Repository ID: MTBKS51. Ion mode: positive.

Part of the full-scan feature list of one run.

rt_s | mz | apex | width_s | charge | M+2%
345 | 646.112 | 5.3e1 | 7 | - | -
345 | 207.067 | 9.5e1 | 8 | 1 | -
346 | 309.232 | 5.1e1 | 7 | - | -
346 | 111.987 | 3.8e1 | 4 | - | -
348 | 615.180 | 3.2e1 | 5 | - | -
349 | 110.020 | 4.7e1 | 47 | - | -
349 | 169.980 | 3.1e1 | 7 | - | -
350 | 186.960 | 9.6e1 | 29 | - | -
352 | 102.016 | 5.1e1 | 21 | - | -
352 | 159.968 | 3.0e1 | 27 | - | -
354 | 138.131 | 9.4e1 | 5 | - | -
354 | 422.129 | 7.6e1 | 7 | - | -
354 | 182.977 | 5.0e1 | 7 | - | -
354 | 502.090 | 4.6e1 | 5 | - | -
354 | 467.083 | 3.6e1 | 3 | - | -
354 | 414.166 | 8.4e1 | 8 | - | -
354 | 534.052 | 7.9e1 | 8 | - | -
354 | 875.305 | 4.7e1 | 5 | - | -
355 | 202.129 | 1.1e2 | 8 | 1 | -
355 | 548.049 | 3.3e1 | 8 | - | -
355 | 252.112 | 9.7e1 | 7 | - | -
355 | 536.044 | 3.4e1 | 6 | - | -
355 | 156.974 | 3.1e1 | 10 | - | -
357 | 467.075 | 3.9e1 | 5 | - | -
358 | 369.122 | 7.3e1 | 11 | - | -
360 | 325.111 | 4.2e1 | 5 | 1 | -
361 | 169.982 | 3.4e1 | 14 | - | -
362 | 102.015 | 4.3e1 | 12 | - | -
370 | 576.187 | 6.2e1 | 4 | - | -
370 | 182.979 | 3.9e1 | 6 | - | -
370 | 159.967 | 3.0e1 | 12 | - | -
371 | 207.065 | 3.9e1 | 4 | - | -
371 | 102.013 | 4.3e1 | 7 | - | -
374 | 207.069 | 3.8e1 | 12 | - | -
377 | 169.981 | 3.6e1 | 10 | - | -
378 | 156.972 | 3.6e1 | 20 | - | -
380 | 128.955 | 1.0e2 | 4 | - | -
380 | 543.212 | 4.9e1 | 8 | - | -
381 | 576.180 | 3.0e1 | 4 | - | -
383 | 102.016 | 4.9e1 | 24 | - | -
383 | 141.962 | 1.0e2 | 118 | - | -
386 | 111.986 | 5.2e1 | 50 | - | -
387 | 159.970 | 3.5e1 | 9 | - | -
391 | 102.013 | 3.8e1 | 9 | - | -
391 | 159.965 | 3.2e1 | 4 | - | -
392 | 139.989 | 3.1e1 | 7 | - | -
394 | 169.980 | 3.7e1 | 4 | - | -
394 | 156.974 | 3.3e1 | 6 | - | -
394 | 171.996 | 3.1e1 | 30 | - | -
399 | 169.984 | 3.5e1 | 4 | - | -
406 | 111.985 | 5.2e1 | 7 | - | -
407 | 186.958 | 1.0e2 | 4 | - | -
408 | 102.017 | 5.1e1 | 21 | - | -
408 | 141.960 | 7.9e1 | 8 | - | -
409 | 182.976 | 5.3e1 | 8 | - | -
414 | 102.014 | 4.2e1 | 12 | - | -
414 | 115.967 | 3.2e1 | 27 | - | -
414 | 182.988 | 3.2e1 | 3 | - | -
416 | 111.983 | 4.3e1 | 7 | - | -
417 | 154.992 | 6.8e1 | 78 | - | -
425 | 159.969 | 4.0e1 | 27 | - | -
426 | 139.989 | 3.2e1 | 8 | - | -
427 | 154.993 | 6.0e1 | 6 | - | -
430 | 154.990 | 4.7e1 | 3 | - | -
430 | 115.968 | 3.1e1 | 23 | - | -
433 | 111.986 | 5.0e1 | 17 | - | -
440 | 128.954 | 1.1e2 | 271 | - | -
440 | 156.972 | 3.3e1 | 8 | - | -
445 | 149.955 | 3.1e1 | 18 | - | -
446 | 169.980 | 4.1e1 | 53 | - | -
447 | 111.986 | 5.0e1 | 39 | - | -
447 | 182.987 | 4.7e1 | 6 | - | -
449 | 186.960 | 1.2e2 | 106 | - | -
452 | 115.966 | 3.2e1 | 22 | - | -
453 | 102.018 | 4.7e1 | 4 | - | -
453 | 154.994 | 5.9e1 | 12 | - | -
454 | 143.044 | 4.1e1 | 12 | - | -
458 | 182.979 | 5.2e1 | 4 | - | -
458 | 156.974 | 3.2e1 | 6 | - | -
461 | 171.995 | 3.1e1 | 11 | - | -
467 | 102.015 | 4.3e1 | 18 | - | -
468 | 159.971 | 3.1e1 | 12 | - | -
469 | 158.005 | 1.2e2 | 228 | - | -
471 | 154.992 | 7.0e1 | 32 | - | -
472 | 139.991 | 3.2e1 | 9 | - | -
473 | 182.986 | 5.0e1 | 7 | - | -
477 | 149.957 | 3.6e1 | 17 | - | -
478 | 141.963 | 7.8e1 | 23 | - | -
478 | 482.230 | 6.4e1 | 16 | - | -
478 | 518.115 | 4.8e1 | 17 | - | -
481 | 335.062 | 3.1e1 | 13 | - | -
482 | 169.979 | 3.2e1 | 5 | - | -
484 | 130.010 | 8.0e1 | 374 | - | -
487 | 115.968 | 3.5e1 | 33 | - | -
487 | 139.991 | 3.5e1 | 14 | - | -
487 | 149.958 | 3.4e1 | 11 | - | -
489 | 156.973 | 3.0e1 | 5 | - | -
490 | 169.980 | 3.4e1 | 3 | - | -
492 | 228.202 | 4.7e1 | 9 | - | -
493 | 182.976 | 5.3e1 | 3 | - | -
493 | 228.198 | 5.1e1 | 22 | - | -
493 | 102.020 | 3.5e1 | 4 | - | -
493 | 169.985 | 3.5e1 | 5 | - | -
493 | 100.510 | 3.1e1 | 36 | - | -
495 | 171.996 | 3.1e1 | 8 | - | -
496 | 661.266 | 3.5e1 | 5 | - | -
496 | 184.986 | 3.5e1 | 3 | - | -
497 | 141.962 | 8.3e1 | 62 | - | -
497 | 169.981 | 4.4e1 | 9 | - | -
499 | 139.988 | 4.4e1 | 12 | - | -
504 | 139.992 | 3.2e1 | 10 | - | -
506 | 182.976 | 5.2e1 | 4 | - | -
506 | 169.980 | 3.7e1 | 5 | - | -
506 | 159.971 | 3.4e1 | 15 | - | -
507 | 111.986 | 5.1e1 | 38 | - | -
507 | 102.019 | 4.0e1 | 7 | - | -
507 | 184.983 | 3.3e1 | 8 | - | -
509 | 149.957 | 4.3e1 | 15 | - | -
511 | 159.967 | 3.9e1 | 26 | - | -
511 | 141.965 | 9.3e1 | 6 | - | -
511 | 169.983 | 3.3e1 | 7 | - | -
512 | 154.992 | 6.3e1 | 29 | - | -
512 | 156.971 | 3.1e1 | 3 | - | -
515 | 115.968 | 3.4e1 | 63 | - | -
516 | 111.988 | 4.5e1 | 6 | - | -
520 | 149.954 | 3.6e1 | 21 | - | -
520 | 169.979 | 3.8e1 | 6 | - | -
524 | 169.983 | 3.5e1 | 4 | - | -
525 | 184.987 | 3.4e1 | 5 | - | -
526 | 182.980 | 6.2e1 | 7 | - | -
526 | 159.967 | 3.2e1 | 21 | - | -
526 | 111.985 | 4.5e1 | 29 | - | -
528 | 149.957 | 3.8e1 | 13 | - | -
529 | 169.983 | 4.1e1 | 8 | - | -
531 | 675.279 | 1.1e2 | 14 | 1 | -
531 | 139.991 | 3.4e1 | 11 | - | -
534 | 154.991 | 5.6e1 | 7 | - | -
534 | 409.170 | 4.9e1 | 8 | 1 | -
535 | 267.126 | 6.6e1 | 10 | - | -
535 | 404.212 | 1.1e2 | 12 | 1 | -
535 | 121.067 | 7.2e1 | 20 | - | -
535 | 486.104 | 4.7e1 | 18 | - | -
536 | 105.072 | 1.2e2 | 15 | - | -
536 | 432.243 | 6.8e1 | 20 | - | -
536 | 790.395 | 3.9e1 | 6 | - | -
536 | 474.254 | 8.7e1 | 21 | - | -
537 | 184.984 | 3.2e1 | 6 | - | -
537 | 169.979 | 3.5e1 | 5 | - | -
538 | 281.105 | 3.6e1 | 7 | - | -
539 | 466.229 | 4.8e1 | 16 | - | -
539 | 171.994 | 3.7e1 | 9 | - | -
540 | 156.971 | 3.1e1 | 3 | - | -
541 | 102.014 | 3.6e1 | 14 | - | -
541 | 139.992 | 3.6e1 | 19 | - | -
542 | 389.188 | 3.9e1 | 4 | - | -
544 | 169.983 | 3.4e1 | 12 | - | -
545 | 267.124 | 5.1e1 | 7 | - | -
546 | 419.230 | 6.2e1 | 16 | 1 | -
546 | 154.991 | 5.3e1 | 21 | - | -
546 | 389.195 | 3.7e1 | 4 | - | -
549 | 267.129 | 4.2e1 | 6 | - | -
551 | 182.978 | 5.2e1 | 12 | - | -
551 | 111.986 | 4.7e1 | 6 | - | -
555 | 184.982 | 4.2e1 | 3 | - | -
555 | 159.967 | 3.4e1 | 8 | - | -
557 | 182.977 | 5.0e1 | 4 | - | -
558 | 474.259 | 5.7e1 | 9 | - | -
558 | 182.989 | 3.2e1 | 5 | - | -
559 | 267.129 | 3.9e1 | 5 | - | -
559 | 242.290 | 3.1e1 | 11 | - | -
561 | 404.216 | 4.4e1 | 5 | - | -
562 | 676.277 | 3.6e1 | 10 | - | -
562 | 141.962 | 7.7e1 | 29 | - | -
562 | 267.125 | 3.3e1 | 5 | - | -
562 | 409.164 | 3.2e1 | 3 | - | -
567 | 102.018 | 3.4e1 | 4 | - | -
567 | 110.020 | 6.4e1 | 265 | - | -
567 | 115.966 | 3.2e1 | 10 | - | -
568 | 159.968 | 3.4e1 | 17 | - | -
568 | 102.014 | 3.2e1 | 21 | - | -
568 | 182.978 | 4.4e1 | 4 | - | -
570 | 169.981 | 3.5e1 | 20 | - | -
571 | 156.978 | 3.4e1 | 7 | - | -
580 | 139.990 | 4.6e1 | 35 | - | -
583 | 182.976 | 4.3e1 | 6 | - | -
584 | 154.993 | 5.5e1 | 15 | - | -
585 | 128.954 | 8.1e1 | 75 | - | -
586 | 154.989 | 5.1e1 | 5 | - | -
587 | 156.979 | 4.5e1 | 3 | - | -
591 | 184.989 | 3.3e1 | 16 | - | -
591 | 102.018 | 3.1e1 | 14 | - | -
592 | 111.986 | 4.4e1 | 59 | - | -
595 | 171.993 | 3.3e1 | 5 | - | -
597 | 186.963 | 9.8e1 | 4 | - | -
597 | 154.993 | 5.1e1 | 8 | - | -
599 | 135.121 | 7.1e1 | 6 | - | -
600 | 337.238 | 4.5e1 | 13 | - | -
601 | 346.302 | 1.0e2 | 6 | 1 | -
601 | 141.963 | 6.3e1 | 6 | - | -
601 | 182.978 | 4.2e1 | 3 | - | -
601 | 297.245 | 3.5e1 | 9 | - | -
602 | 191.184 | 5.9e1 | 10 | - | -
604 | 184.988 | 3.5e1 | 3 | - | -
604 | 151.952 | 3.1e1 | 6 | - | -
604 | 297.250 | 3.0e1 | 13 | - | -
605 | 169.979 | 3.1e1 | 17 | - | -
607 | 390.325 | 8.3e1 | 30 | 1 | -
607 | 346.298 | 7.8e1 | 6 | - | -
607 | 135.119 | 5.9e1 | 21 | - | -
607 | 154.992 | 5.3e1 | 7 | - | -
607 | 115.968 | 3.3e1 | 29 | - | -
607 | 376.315 | 4.8e1 | 11 | - | -
607 | 139.990 | 4.5e1 | 38 | - | -
610 | 381.268 | 4.6e1 | 7 | - | -
610 | 337.242 | 3.9e1 | 6 | - | -
612 | 102.015 | 3.1e1 | 6 | - | -
614 | 191.182 | 5.2e1 | 16 | - | -
614 | 376.315 | 4.9e1 | 4 | - | -
619 | 141.964 | 6.8e1 | 7 | - | -
619 | 102.017 | 3.3e1 | 7 | - | -
620 | 381.273 | 4.4e1 | 9 | - | -
622 | 376.311 | 4.7e1 | 20 | - | -
624 | 154.990 | 5.2e1 | 27 | - | -
624 | 135.119 | 3.8e1 | 15 | - | -
625 | 111.522 | 3.2e1 | 35 | - | -
628 | 130.968 | 5.9e1 | 4 | 1 | -
630 | 381.268 | 3.6e1 | 14 | - | -
631 | 111.986 | 4.2e1 | 22 | - | -
636 | 158.006 | 9.8e1 | 145 | - | -
636 | 139.993 | 4.5e1 | 5 | - | -
637 | 149.957 | 4.9e1 | 33 | - | -
639 | 139.990 | 4.5e1 | 17 | - | -
640 | 102.014 | 3.5e1 | 21 | - | -
641 | 156.972 | 3.0e1 | 7 | - | -
643 | 115.967 | 3.2e1 | 47 | - | -
645 | 354.290 | 5.9e1 | 37 | - | -
646 | 182.972 | 5.6e1 | 12 | - | -
647 | 151.952 | 3.3e1 | 13 | - | -
649 | 141.962 | 7.5e1 | 46 | - | -
650 | 143.964 | 3.1e1 | 11 | - | -
650 | 151.956 | 3.4e1 | 8 | - | -
651 | 186.962 | 8.9e1 | 37 | - | -
652 | 154.992 | 5.0e1 | 14 | - | -
654 | 154.988 | 5.1e1 | 14 | - | -
656 | 130.969 | 5.8e1 | 10 | - | -
657 | 169.982 | 3.0e1 | 8 | - | -
659 | 153.958 | 3.5e1 | 4 | - | -
661 | 184.989 | 4.5e1 | 33 | - | -
662 | 111.522 | 4.1e1 | 22 | - | -
664 | 141.964 | 7.6e1 | 18 | 1 | -
670 | 115.967 | 4.5e1 | 20 | - | -
674 | 149.956 | 4.7e1 | 15 | - | -
675 | 154.994 | 4.0e1 | 5 | - | -
676 | 186.960 | 8.0e1 | 5 | - | -
679 | 158.007 | 7.5e1 | 7 | - | -
679 | 154.988 | 4.7e1 | 4 | - | -
680 | 141.962 | 6.1e1 | 3 | - | -
685 | 186.964 | 8.2e1 | 18 | - | -
685 | 182.978 | 5.8e1 | 5 | - | -
688 | 101.072 | 3.3e1 | 14 | - | -
690 | 149.959 | 4.7e1 | 4 | - | -
690 | 186.966 | 6.7e1 | 5 | - | -
690 | 141.963 | 6.6e1 | 9 | - | -
690 | 130.972 | 4.6e1 | 7 | - | -
690 | 143.964 | 3.1e1 | 8 | - | -
692 | 130.011 | 5.7e1 | 24 | - | -
694 | 149.956 | 5.8e1 | 23 | - | -
694 | 130.968 | 4.5e1 | 9 | - | -
694 | 184.988 | 4.9e1 | 25 | - | -
695 | 186.963 | 6.9e1 | 10 | - | -
695 | 141.963 | 6.8e1 | 14 | - | -
697 | 186.959 | 6.5e1 | 4 | - | -
697 | 154.992 | 5.2e1 | 17 | - | -
699 | 143.963 | 3.8e1 | 22 | - | -
700 | 154.991 | 4.8e1 | 10 | - | -
701 | 182.991 | 3.1e1 | 4 | - | -
704 | 128.954 | 3.9e1 | 52 | - | -
707 | 454.381 | 3.3e1 | 9 | - | -
708 | 572.446 | 6.2e1 | 11 | - | -
708 | 182.974 | 5.8e1 | 4 | - | -
708 | 153.956 | 3.3e1 | 8 | - | -
708 | 153.954 | 3.1e1 | 16 | - | -
709 | 379.308 | 3.8e1 | 3 | - | -
709 | 139.991 | 6.9e1 | 50 | - | -
710 | 440.364 | 8.5e1 | 8 | 1 | -
710 | 423.341 | 3.2e1 | 14 | - | -
710 | 366.327 | 4.4e1 | 9 | - | -
710 | 498.411 | 3.9e1 | 7 | 1 | -
712 | 586.464 | 3.2e1 | 9 | - | -
712 | 130.969 | 3.9e1 | 37 | - | -
712 | 115.966 | 3.3e1 | 5 | - | -
715 | 529.419 | 3.4e1 | 13 | - | -
716 | 182.973 | 6.4e1 | 9 | - | -
716 | 149.956 | 5.9e1 | 15 | - | -
717 | 454.379 | 6.2e1 | 6 | 1 | -
717 | 141.964 | 6.1e1 | 8 | - | -
717 | 223.994 | 3.1e1 | 10 | - | -
718 | 335.284 | 7.3e1 | 21 | - | -
718 | 154.982 | 4.8e1 | 3 | - | -
720 | 379.311 | 5.1e1 | 12 | - | -
721 | 454.377 | 4.7e1 | 2 | - | -
722 | 113.967 | 7.0e1 | 51 | - | -
722 | 573.453 | 3.6e1 | 15 | - | -
723 | 440.363 | 1.0e2 | 13 | - | -
723 | 616.475 | 5.7e1 | 21 | - | -
723 | 151.954 | 3.1e1 | 22 | - | -
723 | 153.959 | 3.4e1 | 3 | - | -
724 | 366.327 | 5.5e1 | 29 | - | -
726 | 149.956 | 6.1e1 | 14 | - | -
728 | 573.439 | 3.6e1 | 4 | - | -
729 | 660.506 | 3.3e1 | 5 | 1 | -
729 | 410.355 | 7.0e1 | 30 | - | -
729 | 542.433 | 5.3e1 | 20 | - | -
729 | 467.364 | 3.7e1 | 8 | - | -
730 | 485.393 | 4.5e1 | 5 | - | -
731 | 441.370 | 3.6e1 | 14 | - | -
731 | 498.408 | 6.1e1 | 18 | - | -
732 | 454.381 | 7.8e1 | 18 | - | -
732 | 335.283 | 6.9e1 | 25 | - | -
732 | 586.469 | 3.6e1 | 3 | 1 | -
732 | 529.423 | 4.8e1 | 13 | - | -
733 | 572.447 | 1.0e2 | 24 | - | -
733 | 396.337 | 7.6e1 | 12 | - | -
733 | 529.417 | 4.1e1 | 7 | - | -
733 | 154.991 | 4.1e1 | 5 | - | -
734 | 586.456 | 3.0e1 | 4 | - | -
735 | 379.309 | 5.9e1 | 14 | - | -
735 | 423.334 | 4.3e1 | 5 | - | -
735 | 401.296 | 3.9e1 | 19 | - | -
735 | 616.467 | 3.0e1 | 4 | - | -
736 | 184.988 | 6.2e1 | 37 | - | -
736 | 140.999 | 3.4e1 | 15 | - | -
736 | 410.350 | 7.8e1 | 12 | - | -
736 | 441.363 | 4.0e1 | 7 | - | -
736 | 542.430 | 3.9e1 | 9 | - | -
737 | 141.963 | 6.5e1 | 29 | - | -
737 | 379.309 | 5.9e1 | 14 | - | -
738 | 291.256 | 3.6e1 | 13 | - | -
740 | 149.957 | 6.0e1 | 17 | - | -
740 | 277.186 | 4.2e1 | 11 | - | -
740 | 349.300 | 3.2e1 | 12 | - | -
740 | 401.296 | 3.3e1 | 5 | - | -
742 | 154.997 | 3.3e1 | 6 | - | -
742 | 140.998 | 3.0e1 | 10 | - | -
742 | 115.967 | 3.7e1 | 19 | - | -
743 | 454.380 | 5.7e1 | 13 | - | -
744 | 380.339 | 3.7e1 | 7 | - | -
744 | 130.966 | 3.0e1 | 5 | - | -
748 | 572.445 | 3.9e1 | 10 | - | -
748 | 151.955 | 4.3e1 | 15 | - | -
749 | 366.328 | 3.8e1 | 10 | - | -
749 | 184.989 | 7.2e1 | 15 | - | -
751 | 380.334 | 3.5e1 | 7 | - | -
751 | 379.309 | 3.2e1 | 9 | - | -
752 | 141.988 | 3.7e1 | 4 | - | -
753 | 335.282 | 3.6e1 | 11 | - | -
753 | 301.146 | 3.0e1 | 8 | - | -
754 | 140.994 | 3.8e1 | 4 | - | -
754 | 366.321 | 3.4e1 | 7 | - | -
756 | 165.986 | 3.7e1 | 3 | - | -
756 | 140.998 | 3.2e1 | 6 | - | -
757 | 141.961 | 5.4e1 | 3 | - | -
757 | 153.956 | 3.9e1 | 20 | - | -
758 | 512.417 | 5.1e1 | 14 | - | -
758 | 410.352 | 3.5e1 | 4 | - | -
760 | 468.395 | 3.9e1 | 5 | - | -
760 | 141.991 | 3.1e1 | 6 | - | -
761 | 572.441 | 3.3e1 | 6 | 1 | -
761 | 141.986 | 3.1e1 | 5 | - | -
762 | 556.448 | 5.3e1 | 37 | - | -
762 | 600.470 | 3.3e1 | 6 | - | -
762 | 394.351 | 3.1e1 | 4 | - | -
763 | 454.384 | 3.3e1 | 5 | - | -
765 | 468.390 | 5.1e1 | 3 | 1 | -
765 | 484.391 | 6.7e1 | 15 | - | -
765 | 512.415 | 4.7e1 | 4 | - | -
765 | 154.972 | 3.6e1 | 7 | - | -
766 | 279.165 | 5.3e1 | 10 | - | -
766 | 205.090 | 4.9e1 | 17 | - | -
767 | 182.969 | 8.7e1 | 10 | - | -
767 | 380.330 | 3.1e1 | 3 | - | -
768 | 600.479 | 3.4e1 | 14 | - | -
769 | 424.360 | 3.9e1 | 21 | 1 | -
770 | 468.397 | 5.5e1 | 8 | - | -
771 | 143.962 | 4.1e1 | 12 | - | -
772 | 186.971 | 6.3e1 | 6 | - | -
774 | 380.329 | 3.1e1 | 10 | - | -
774 | 141.990 | 3.0e1 | 7 | - | -
775 | 396.352 | 4.3e1 | 5 | - | -
775 | 154.970 | 3.9e1 | 5 | - | -
775 | 130.010 | 3.8e1 | 10 | - | -
776 | 141.961 | 5.8e1 | 5 | - | -
776 | 182.969 | 8.5e1 | 6 | - | -
776 | 165.988 | 4.3e1 | 20 | - | -
776 | 113.018 | 3.9e1 | 28 | - | -
777 | 149.026 | 4.9e1 | 23 | - | -
778 | 454.380 | 4.4e1 | 16 | - | -
778 | 151.956 | 3.8e1 | 5 | - | -
779 | 153.955 | 4.1e1 | 12 | - | -
779 | 498.409 | 3.5e1 | 13 | - | -
